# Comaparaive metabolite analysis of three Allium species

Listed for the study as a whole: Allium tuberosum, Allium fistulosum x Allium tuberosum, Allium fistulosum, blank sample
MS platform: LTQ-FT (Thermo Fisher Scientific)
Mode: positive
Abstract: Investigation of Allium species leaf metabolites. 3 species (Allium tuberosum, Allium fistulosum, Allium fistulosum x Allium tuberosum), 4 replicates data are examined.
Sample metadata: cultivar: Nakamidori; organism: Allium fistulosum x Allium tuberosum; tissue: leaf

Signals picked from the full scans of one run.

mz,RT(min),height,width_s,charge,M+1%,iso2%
545.386,46.17,4.4e4,10,-,-,-
935.084,46.17,3.9e4,44,-,-,-
916.589,46.17,2.6e4,88,-,-,-
687.186,46.17,1.6e4,14,-,-,-
464.125,46.17,1.5e4,19,-,-,-
934.642,46.20,3.6e4,126,-,-,-
1134.753,46.20,1.8e4,55,-,-,-
485.768,46.23,2.9e4,70,-,-,-
770.464,46.23,2.4e4,10,-,-,-
391.105,46.23,1.6e4,81,-,-,-
266.233,46.25,2.1e4,115,-,-,-
625.278,46.25,1.5e4,29,-,-,-
754.574,46.28,2.2e4,101,-,-,-
633.531,46.28,1.8e4,26,-,-,-
753.584,46.28,1.7e4,104,-,-,-
280.249,46.28,1.5e4,43,-,-,-
391.109,46.31,9.6e4,74,-,-,-
937.591,46.31,3.1e4,87,-,-,-
382.030,46.31,3.0e4,132,-,-,-
591.490,46.34,7.6e4,104,1,40,-
1132.745,46.34,5.7e4,243,-,-,-
812.512,46.34,2.7e4,12,-,-,-
592.514,46.34,1.7e4,46,-,-,-
1118.693,46.34,1.6e4,31,-,-,-
1132.705,46.34,1.5e4,103,-,-,-
669.175,46.34,1.4e4,19,-,-,-
1290.646,46.34,1.4e4,15,-,-,-
915.586,46.37,4.0e4,43,-,-,-
484.768,46.37,3.1e4,61,-,-,-
555.168,46.37,1.4e4,38,-,-,-
932.611,46.40,3.4e4,65,-,-,-
913.034,46.40,1.6e4,10,-,-,-
1120.736,46.42,2.3e4,22,-,-,-
691.445,46.45,8.9e4,30,1,42,-
378.029,46.45,4.8e4,14,-,-,-
760.580,46.45,1.8e4,36,-,-,-
391.110,46.48,9.2e4,36,-,-,-
888.537,46.48,7.0e4,27,1,58,-
707.439,46.48,5.5e4,12,1,42,-
725.451,46.48,4.1e4,14,1,53,-
464.125,46.48,2.2e4,15,-,-,-
1094.861,46.48,1.9e4,41,-,-,-
835.489,46.48,1.8e4,24,-,-,-
545.386,46.51,3.8e4,10,-,-,-
477.782,46.51,2.9e4,91,-,-,-
854.481,46.51,2.1e4,39,-,-,-
689.429,46.51,2.0e4,9,-,-,-
455.231,46.51,1.8e4,20,-,-,-
309.998,46.54,3.8e4,49,-,-,-
687.186,46.54,1.4e4,23,-,-,-
378.029,46.57,4.8e4,41,-,-,-
382.030,46.57,3.0e4,17,-,-,-
391.114,46.57,2.6e4,36,-,-,-
554.169,46.57,2.1e4,26,-,-,-
853.478,46.59,5.6e4,26,-,-,-
673.434,46.59,3.3e4,32,-,-,-
485.266,46.59,2.8e4,38,-,-,-
669.175,46.59,1.9e4,51,-,-,-
311.995,46.59,1.8e4,52,-,-,-
633.531,46.62,2.2e4,15,-,-,-
999.679,46.62,1.8e4,55,-,-,-
938.595,46.62,1.6e4,25,-,-,-
1101.699,46.65,9.5e4,1446,1,76,-
378.040,46.65,5.7e4,438,-,-,-
674.443,46.65,4.3e4,12,-,-,-
583.416,46.68,7.6e4,12,1,58,-
618.430,46.68,4.3e4,13,-,-,-
601.416,46.68,2.3e4,12,-,-,-
565.406,46.68,2.2e4,12,-,-,-
1125.649,46.68,1.7e4,82,-,-,-
812.424,46.74,1.5e4,22,-,-,-
264.091,46.74,1.5e4,25,-,-,-
658.411,46.76,3.9e4,13,-,-,-
712.458,46.76,2.1e4,26,-,-,-
464.124,46.76,1.7e4,11,-,-,-
1126.693,46.76,1.5e4,27,-,-,-
700.458,46.79,4.2e4,11,-,-,-
807.530,46.79,3.0e4,13,1,50,-
883.510,46.79,2.4e4,13,-,-,-
371.102,46.82,2.8e4,139,-,-,-
524.373,46.82,2.3e4,13,-,-,-
463.138,46.84,4.7e4,15,-,-,-
915.567,46.84,1.9e4,8,-,-,-
842.568,46.84,1.7e4,17,-,-,-
389.118,46.87,5.2e4,11,-,-,-
756.573,46.87,2.4e4,34,-,-,-
789.519,46.87,2.1e4,14,-,-,-
520.139,46.90,3.1e4,36,-,-,-
811.405,46.90,2.6e4,32,-,-,-
540.940,46.90,2.1e4,50,-,-,-
868.065,46.90,2.1e4,23,-,-,-
810.874,46.90,1.9e4,21,-,-,-
371.157,46.92,1.8e4,21,-,-,-
545.385,46.92,1.8e4,19,-,-,-
465.135,46.92,1.6e4,42,-,-,-
556.182,46.92,1.4e4,16,-,-,-
482.156,46.92,1.4e4,11,-,-,-
465.121,46.95,1.5e4,64,-,-,-
599.412,46.98,2.6e4,31,-,-,-
464.125,46.98,2.1e4,19,-,-,-
382.030,47.03,3.1e4,38,-,-,-
686.189,47.03,2.6e4,27,-,-,-
783.610,47.03,2.5e4,369,-,-,-
569.192,47.03,1.9e4,17,-,-,-
463.138,47.05,4.2e4,19,-,-,-
1134.753,47.05,1.4e4,14,-,-,-
463.126,47.08,6.5e4,170,-,-,-
778.542,47.08,1.5e4,19,-,-,-
694.469,47.11,5.7e4,13,1,41,-
1071.575,47.11,3.1e4,13,3,164,-
249.206,47.13,3.0e4,117,-,-,-
758.560,47.13,2.7e4,27,-,-,-
565.395,47.13,2.4e4,11,-,-,-
652.421,47.16,5.3e4,11,-,-,-
634.410,47.16,3.4e4,13,-,-,-
537.159,47.16,2.2e4,21,-,-,-
609.313,47.16,1.9e4,35,-,-,-
783.503,47.16,1.8e4,33,-,-,-
635.433,47.19,3.2e4,37,-,-,-
1159.757,47.19,1.9e4,31,-,-,-
280.249,47.21,2.0e4,33,-,-,-
818.415,47.21,1.8e4,12,-,-,-
610.296,47.26,3.0e4,27,-,-,-
932.611,47.26,1.4e4,21,-,-,-
760.580,47.29,1.6e4,43,-,-,-
1160.761,47.29,1.4e4,9,-,-,-
464.125,47.31,2.5e4,20,-,-,-
868.064,47.31,1.5e4,15,2,74,-
784.596,47.34,2.6e4,165,-,-,-
378.029,47.36,4.0e4,15,-,-,-
382.030,47.36,3.1e4,65,-,-,-
662.428,47.36,1.8e4,10,-,-,-
704.489,47.39,1.0e5,13,1,43,-
463.139,47.39,3.9e4,12,-,-,-
540.605,47.39,2.8e4,35,-,-,-
782.606,47.41,4.4e4,398,-,-,-
810.888,47.41,2.0e4,19,-,-,-
376.048,47.41,1.9e4,15,-,-,-
577.412,47.41,1.6e4,10,-,-,-
389.113,47.44,4.2e4,21,-,-,-
1126.694,47.44,1.4e4,35,-,-,-
784.542,47.46,1.6e4,65,-,-,-
1118.692,47.46,1.5e4,17,-,-,-
609.293,47.48,1.0e5,84,-,-,-
594.158,47.48,1.7e4,34,-,-,-
906.553,47.51,2.5e4,12,-,-,-
924.276,47.51,1.4e4,16,-,-,-
298.275,47.53,4.7e4,10,-,-,-
541.283,47.53,2.6e4,21,-,-,-
614.166,47.53,1.7e4,12,-,-,-
738.511,47.56,5.0e4,119,-,-,-
537.143,47.56,4.9e4,469,-,-,-
783.546,47.58,6.2e4,29,-,-,-
864.272,47.58,1.9e4,16,-,-,-
618.425,47.58,1.6e4,32,-,-,-
519.148,47.58,1.4e4,17,-,-,-
463.126,47.60,6.9e4,37,1,28,-
463.139,47.60,4.4e4,6,-,-,-
371.102,47.60,3.2e4,13,1,34,-
378.029,47.63,4.5e4,14,-,-,-
311.995,47.63,1.9e4,37,-,-,-
376.044,47.65,6.2e4,6,-,-,-
707.439,47.65,1.9e4,28,-,-,-
602.431,47.65,1.9e4,4,-,-,-
941.626,47.68,4.2e4,46,-,-,-
810.372,47.68,1.7e4,12,2,103,-
1253.540,47.68,1.5e4,9,-,-,-
628.185,47.70,2.1e4,86,1,64,-
608.270,47.70,1.5e4,10,-,-,-
617.516,47.72,6.0e4,61,1,40,-
785.582,47.72,5.3e4,332,-,-,-
466.128,47.72,3.0e4,235,-,-,-
959.656,47.72,2.4e4,58,-,-,-
783.503,47.72,2.1e4,94,-,-,-
1495.717,47.72,1.9e4,28,-,-,-
636.436,47.72,1.9e4,20,-,-,-
981.270,47.72,1.6e4,12,-,-,-
810.339,47.72,1.5e4,35,-,-,-
617.422,47.75,3.7e4,88,-,-,-
610.296,47.75,3.6e4,7,-,-,-
811.405,47.75,3.2e4,66,-,-,-
554.169,47.75,3.1e4,97,-,-,-
541.283,47.77,3.1e4,16,-,-,-
810.385,47.77,2.6e4,10,-,-,-
780.574,47.77,1.7e4,52,-,-,-
942.629,47.80,2.8e4,51,-,-,-
569.192,47.80,2.3e4,16,-,-,-
481.158,47.80,1.7e4,20,-,-,-
609.313,47.80,1.4e4,12,-,-,-
782.502,47.82,3.9e4,208,-,-,-
740.526,47.84,9.0e4,195,-,-,-
958.652,47.84,3.7e4,55,-,-,-
739.514,47.84,2.4e4,91,-,-,-
538.142,47.84,1.7e4,63,-,-,-
779.571,47.87,4.9e4,46,-,-,-
371.102,47.87,3.2e4,19,-,-,-
380.037,47.87,2.4e4,10,-,-,-
464.125,47.87,2.4e4,16,-,-,-
740.508,47.87,1.6e4,35,-,-,-
345.283,47.89,1.6e4,13,-,-,-
783.594,47.92,7.1e4,397,-,-,-
556.175,47.92,5.8e4,119,-,-,-
1139.697,47.92,2.6e4,10,-,-,-
819.494,47.92,2.3e4,12,-,-,-
810.374,47.92,2.1e4,40,-,-,-
718.229,47.92,1.8e4,9,-,-,-
778.233,47.92,1.6e4,42,-,-,-
641.574,47.92,1.5e4,10,-,-,-
756.587,47.94,2.6e4,136,-,-,-
537.159,47.94,2.6e4,55,-,-,-
280.249,47.94,2.0e4,30,-,-,-
717.513,47.94,1.8e4,20,-,-,-
540.147,47.94,1.7e4,33,-,-,-
463.126,47.96,7.5e4,143,1,27,24
583.417,47.96,4.0e4,11,1,43,-
715.514,47.96,1.5e4,29,-,-,-
601.417,47.96,1.4e4,10,-,-,-
601.428,47.99,6.5e4,13,1,43,-
702.202,47.99,1.7e4,43,-,-,-
760.580,47.99,1.6e4,27,-,-,-
595.157,47.99,1.4e4,20,-,-,-
463.139,48.01,4.3e4,22,-,-,-
594.158,48.01,1.5e4,16,-,-,-
628.209,48.01,1.5e4,27,-,-,-
378.029,48.04,4.5e4,30,-,-,-
756.508,48.04,1.5e4,14,-,-,-
741.530,48.06,4.3e4,192,-,-,-
541.283,48.06,3.5e4,14,-,-,-
519.132,48.06,1.8e4,22,-,-,-
1124.650,48.08,3.0e4,136,-,-,-
470.359,48.08,2.2e4,52,-,-,-
1201.705,48.11,1.9e4,10,-,-,-
782.628,48.11,1.7e4,23,-,-,-
308.001,48.13,4.3e4,56,-,-,-
538.150,48.16,7.4e4,462,-,-,-
818.919,48.16,1.7e4,22,-,-,-
464.125,48.18,2.3e4,14,-,-,-
544.373,48.18,1.8e4,9,-,-,-
280.249,48.18,1.8e4,16,-,-,-
198.185,48.18,1.6e4,12,-,-,-
740.461,48.20,7.1e4,13,1,41,-
561.381,48.20,5.6e4,13,1,46,-
543.370,48.20,2.9e4,17,-,-,-
718.532,48.20,2.3e4,23,-,-,-
643.212,48.20,2.2e4,109,-,-,-
743.195,48.20,1.8e4,49,-,-,-
609.313,48.20,1.5e4,16,-,-,-
1124.727,48.20,1.5e4,14,-,-,-
756.573,48.23,5.5e4,64,-,-,-
610.296,48.23,3.1e4,21,-,-,-
687.413,48.23,2.0e4,7,-,-,-
1171.634,48.23,1.5e4,14,2,145,-
371.102,48.25,2.9e4,44,-,-,-
1331.714,48.25,2.1e4,12,-,-,-
1139.696,48.25,1.8e4,19,-,-,-
791.251,48.25,1.4e4,30,-,-,-
383.259,48.28,2.7e4,7,-,-,-
812.423,48.28,2.1e4,69,-,-,-
783.546,48.30,5.6e4,7,-,-,-
389.112,48.30,2.8e4,11,-,-,-
538.142,48.30,1.6e4,26,-,-,-
756.541,48.32,1.0e5,200,-,-,-
464.125,48.32,2.3e4,43,-,-,-
687.186,48.32,2.0e4,23,-,-,-
1133.751,48.32,1.9e4,29,-,-,-
519.132,48.32,1.8e4,9,-,-,-
1391.797,48.32,1.7e4,56,-,-,-
951.573,48.32,1.7e4,11,-,-,-
540.940,48.32,1.6e4,42,3,65,-
740.509,48.32,1.4e4,27,-,-,-
315.094,48.32,1.4e4,19,-,-,-
539.139,48.32,1.4e4,50,-,-,-
717.530,48.35,8.1e4,163,-,-,-
464.142,48.35,1.5e4,49,-,-,-
963.258,48.37,1.7e4,37,-,-,-
594.159,48.37,1.7e4,17,-,-,-
644.209,48.39,1.8e4,17,-,-,-
555.168,48.39,1.6e4,122,-,-,-
465.136,48.42,1.4e4,10,-,-,-
851.257,48.44,1.8e4,44,-,-,-
562.384,48.44,1.4e4,7,-,-,-
540.147,48.47,1.6e4,13,-,-,-
704.453,48.49,1.9e4,11,-,-,-
717.513,48.49,1.6e4,45,-,-,-
756.574,48.51,6.3e4,101,-,-,-
378.029,48.51,5.0e4,34,-,-,-
1139.728,48.51,1.6e4,31,-,-,-
631.192,48.51,1.6e4,20,-,-,-
379.041,48.54,1.0e5,7,-,-,-
651.413,48.54,5.0e4,27,-,-,-
480.159,48.54,4.2e4,18,-,-,-
772.463,48.54,1.9e4,10,-,-,-
633.403,48.54,1.6e4,10,-,-,-
554.187,48.54,1.5e4,10,-,-,-
783.547,48.56,5.3e4,14,-,-,-
539.148,48.56,5.0e4,361,-,-,-
686.451,48.56,2.5e4,21,-,-,-
757.545,48.58,5.1e4,145,-,-,-
756.508,48.58,2.2e4,14,-,-,-
716.541,48.61,1.6e4,17,-,-,-
814.527,48.63,9.3e4,11,1,48,-
554.168,48.63,2.6e4,18,-,-,-
583.417,48.63,2.1e4,29,-,-,-
519.132,48.63,1.9e4,18,-,-,-
537.167,48.63,1.5e4,70,-,-,-
381.039,48.65,3.3e4,17,-,-,-
1079.227,48.65,2.6e4,22,-,-,-
999.295,48.65,1.6e4,10,-,-,-
781.543,48.67,7.7e4,20,-,-,-
1066.244,48.67,6.5e4,18,3,164,-
378.040,48.70,5.3e4,15,-,-,-
613.167,48.70,4.2e4,374,-,-,-
757.577,48.70,3.0e4,96,-,-,-
716.510,48.70,2.5e4,55,-,-,-
1066.540,48.70,1.6e4,13,-,-,-
780.575,48.72,8.5e4,124,1,41,-
381.036,48.72,5.2e4,28,-,-,-
554.168,48.72,2.5e4,18,-,-,-
1079.561,48.72,2.4e4,22,-,-,-
249.206,48.72,2.3e4,55,-,-,-
1365.781,48.72,2.0e4,20,-,-,-
778.233,48.72,1.8e4,38,-,-,-
610.297,48.74,3.1e4,38,-,-,-
631.193,48.74,1.8e4,24,-,-,-
740.509,48.74,1.5e4,57,-,-,-
382.030,48.77,3.5e4,93,-,-,-
1125.652,48.77,1.5e4,66,-,-,-
1365.841,48.79,5.6e4,171,-,-,-
389.113,48.79,2.3e4,48,-,-,-
810.888,48.79,2.1e4,53,-,-,-
371.102,48.79,2.1e4,6,-,-,-
815.218,48.79,1.9e4,38,-,-,-
556.175,48.81,5.3e4,39,-,-,-
810.876,48.81,2.2e4,35,-,-,-
808.575,48.81,1.8e4,11,-,-,-
609.314,48.81,1.5e4,24,-,-,-
611.159,48.84,2.1e4,107,-,-,-
650.442,48.88,9.2e4,15,1,42,-
781.543,48.88,7.9e4,90,-,-,-
781.596,48.88,2.0e4,8,-,-,-
608.395,48.91,3.6e4,15,1,53,-
480.159,48.95,3.7e4,49,-,-,-
521.137,48.95,3.0e4,31,-,-,-
1495.709,48.95,1.9e4,7,-,-,-
541.283,48.98,2.9e4,34,-,-,-
554.168,49.00,2.9e4,8,-,-,-
1123.723,49.00,1.6e4,20,-,-,-
537.160,49.02,2.6e4,36,-,-,-
701.400,49.02,2.2e4,24,-,-,-
644.210,49.02,1.7e4,20,-,-,-
718.229,49.02,1.7e4,46,-,-,-
705.213,49.02,1.5e4,25,-,-,-
758.562,49.05,6.0e4,147,-,-,-
308.001,49.07,3.8e4,11,-,-,-
811.406,49.07,2.9e4,24,-,-,-
756.485,49.07,1.5e4,14,-,-,-
465.136,49.07,1.4e4,13,-,-,-
719.440,49.09,6.2e4,11,1,57,-
714.474,49.09,3.8e4,32,1,49,-
754.477,49.09,3.5e4,13,-,-,-
698.560,49.09,3.1e4,39,-,-,-
379.041,49.16,1.0e5,6,-,-,-
594.159,49.16,1.7e4,18,-,-,-
1390.854,49.19,1.0e5,191,-,-,-
628.186,49.19,2.4e4,38,-,-,-
702.458,49.19,1.8e4,7,-,-,-
463.138,49.21,4.1e4,10,-,-,-
810.388,49.21,2.3e4,18,-,-,-
464.125,49.23,2.0e4,17,-,-,-
575.108,49.23,1.9e4,20,-,-,-
1390.908,49.23,1.5e4,28,-,-,-
718.230,49.23,1.5e4,8,-,-,-
1388.895,49.23,1.4e4,8,-,-,-
308.001,49.26,4.8e4,32,-,-,-
371.102,49.26,2.7e4,32,-,-,-
540.940,49.26,2.1e4,27,-,-,-
810.373,49.28,2.3e4,59,-,-,-
702.459,49.28,1.9e4,6,-,-,-
780.487,49.30,2.0e4,63,-,-,-
1125.652,49.30,1.4e4,15,-,-,-
780.591,49.33,4.1e4,69,-,-,-
628.185,49.35,3.2e4,20,-,-,-
718.533,49.35,2.0e4,58,-,-,-
783.502,49.35,1.7e4,61,-,-,-
1092.847,49.37,2.6e4,110,-,-,-
609.314,49.37,1.5e4,49,-,-,-
1390.791,49.40,2.4e4,103,-,-,-
967.570,49.40,1.9e4,10,-,-,-
1364.777,49.40,1.8e4,111,-,-,-
465.121,49.40,1.6e4,48,-,-,-
1139.697,49.42,2.5e4,97,-,-,-
716.510,49.42,2.5e4,18,-,-,-
371.102,49.44,3.3e4,20,-,-,-
791.253,49.44,1.6e4,29,-,-,-
716.541,49.47,1.7e4,21,-,-,-
280.249,49.47,1.5e4,28,-,-,-
465.136,49.47,1.4e4,58,-,-,-
465.129,49.49,9.8e4,70,-,-,-
610.296,49.52,2.9e4,23,-,-,-
537.160,49.52,2.4e4,10,-,-,-
